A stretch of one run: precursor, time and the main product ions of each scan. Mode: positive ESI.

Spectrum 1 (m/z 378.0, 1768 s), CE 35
strong:
310.0

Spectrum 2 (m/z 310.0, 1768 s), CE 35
strong:
282.0 246.1 267.9
medium:
244.1 204.0 202.0
weak:
247.1 209.2 245.2 177.0 208.1 211.1 175.0 210.1 180.1 240.0 218.0 225.1 182.1 242.0

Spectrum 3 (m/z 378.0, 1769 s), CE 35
strong:
309.9

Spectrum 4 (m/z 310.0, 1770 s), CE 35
strong:
282.0 246.1 267.9
medium:
244.1 204.0
weak:
202.0 247.1 245.2 209.1 177.0 208.1 175.0 240.0 180.1 211.1 210.1 225.0 218.1 182.2 242.0

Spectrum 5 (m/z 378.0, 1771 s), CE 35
strong:
310.0

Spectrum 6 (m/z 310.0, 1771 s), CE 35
strong:
282.0 246.0 268.0 244.1
medium:
204.0
weak:
202.0 247.1 245.2 177.0 209.1 208.1 240.0 211.1 175.1 225.0 210.1 180.1 218.1 242.1 182.2

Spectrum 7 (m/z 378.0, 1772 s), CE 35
strong:
310.0

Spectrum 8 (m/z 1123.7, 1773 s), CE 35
strong:
1065.6
medium:
1105.7
weak:
994.6 1037.6 1095.6 1066.6 863.4 898.6 1061.7 948.6

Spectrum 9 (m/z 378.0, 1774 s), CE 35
strong:
310.0

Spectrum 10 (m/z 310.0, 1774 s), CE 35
strong:
282.0 246.1 267.9
medium:
244.1 204.0
weak:
202.1 247.0 245.2 209.1 177.0 208.1 211.1 175.0 240.0 210.1 180.2 225.0 218.0 182.1 242.2

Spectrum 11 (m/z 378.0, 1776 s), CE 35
strong:
310.0

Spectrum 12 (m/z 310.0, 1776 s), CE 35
strong:
282.0 246.1 267.9
medium:
244.1 204.0 202.1
weak:
247.1 245.2 209.1 208.1 177.1 175.0 211.2 240.0 210.1 180.1 225.0 218.0

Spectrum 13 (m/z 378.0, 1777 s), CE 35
strong:
310.0

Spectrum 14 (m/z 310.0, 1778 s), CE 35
strong:
282.0 246.1 267.9
medium:
244.1 204.1 202.0
weak:
247.1 245.2 209.2 208.1 177.0 211.1 240.0 210.1 180.1 224.9 175.1 281.1 218.1 242.0 182.2

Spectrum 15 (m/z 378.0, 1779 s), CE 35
strong:
309.9

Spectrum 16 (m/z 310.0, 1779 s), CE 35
strong:
282.0 246.1 267.9 244.1
medium:
204.0
weak:
202.0 247.1 245.2 177.0 209.1 208.1 211.2 240.0 210.1 175.1 180.2 225.1 182.1 218.2 242.1

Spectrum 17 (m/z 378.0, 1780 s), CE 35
strong:
309.9

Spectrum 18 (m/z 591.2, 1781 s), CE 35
strong:
429.2 413.2 215.1 411.1 561.2 394.1 351.1
medium:
363.2 381.1 365.2 560.2 184.1 185.1 543.2 219.1 337.1
weak:
395.1 338.1 573.2 559.4 407.3 345.2 399.3 529.2 216.1 232.2 203.1 390.2 397.1 175.1 545.1 379.2 531.2 201.2 408.3 383.2

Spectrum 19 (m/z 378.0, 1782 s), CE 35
strong:
310.0

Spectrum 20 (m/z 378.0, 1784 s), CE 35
strong:
309.9

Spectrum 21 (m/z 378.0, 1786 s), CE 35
strong:
310.0

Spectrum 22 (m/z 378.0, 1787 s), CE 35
strong:
310.0

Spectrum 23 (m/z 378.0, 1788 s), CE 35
strong:
310.0

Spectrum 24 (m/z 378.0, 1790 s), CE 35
strong:
310.0

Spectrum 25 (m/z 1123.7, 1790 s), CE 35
strong:
1065.6
medium:
1105.7
weak:
994.6 1037.6 1095.6 1066.6 863.4 898.5 1061.6 948.6

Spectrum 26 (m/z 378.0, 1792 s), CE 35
strong:
310.0

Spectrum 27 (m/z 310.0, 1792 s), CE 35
strong:
282.0 246.1 267.9
medium:
244.1 204.0
weak:
202.0 247.1 245.2 209.1 177.1 208.1 210.1 240.0 175.0 211.1 180.0 225.0 218.1 182.1 241.9

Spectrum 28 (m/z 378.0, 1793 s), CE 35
strong:
310.0

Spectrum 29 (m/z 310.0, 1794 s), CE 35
strong:
282.0 246.1 267.9
medium:
244.0 204.0
weak:
202.1 247.1 245.2 209.1 177.0 208.1 211.2 175.0 240.0 210.1 225.0 180.1 218.1 242.0 216.1 182.1

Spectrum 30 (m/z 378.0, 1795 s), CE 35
strong:
310.0

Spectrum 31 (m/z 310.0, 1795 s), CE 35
strong:
282.0 246.0 268.0
medium:
244.1 204.1
weak:
202.0 247.1 209.1 177.0 208.1 245.0 175.1 239.9 210.1 211.2 225.0 180.1 218.1 216.0

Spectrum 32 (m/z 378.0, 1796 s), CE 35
strong:
310.0

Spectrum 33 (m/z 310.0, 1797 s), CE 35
strong:
282.0 246.1 267.9
medium:
244.1 204.0
weak:
202.0 247.1 209.1 245.2 177.1 208.1 211.1 240.0 210.1 180.1 175.1 225.1 182.2

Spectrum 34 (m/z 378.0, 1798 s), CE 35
strong:
310.0

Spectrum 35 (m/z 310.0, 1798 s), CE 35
strong:
282.0 267.9 246.1
medium:
244.1 204.0
weak:
247.1 202.0 245.2 209.1 177.1 208.1 240.0 175.1 210.1 211.2 225.0 180.2 218.0 242.1

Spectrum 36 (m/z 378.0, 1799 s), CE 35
strong:
310.0

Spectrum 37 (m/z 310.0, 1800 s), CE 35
strong:
282.0 246.0 268.0
medium:
244.1 204.0
weak:
247.2 202.0 209.1 245.1 177.1 208.1 211.2 175.0 240.0 210.2 225.1 180.1 217.9 182.2

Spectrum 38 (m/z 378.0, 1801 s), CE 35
strong:
310.0

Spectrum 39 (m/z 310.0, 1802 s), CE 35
strong:
282.0 246.1 267.9
medium:
244.0 204.0
weak:
202.1 247.1 245.2 177.0 209.1 208.1 175.1 240.0 211.2 210.1 218.1 180.1 225.1 182.2

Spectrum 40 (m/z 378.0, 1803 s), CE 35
strong:
310.0

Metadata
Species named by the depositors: Hevea brasiliensis
Acquired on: LTQ-FT (Thermo Fisher Scientific)
Sample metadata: isolate: KDRI2022_MSR1_SSP002; organism: Hevea brasiliensis; tissue: leaf
Title: Hevea brasiliensis leaf metabolite analysis
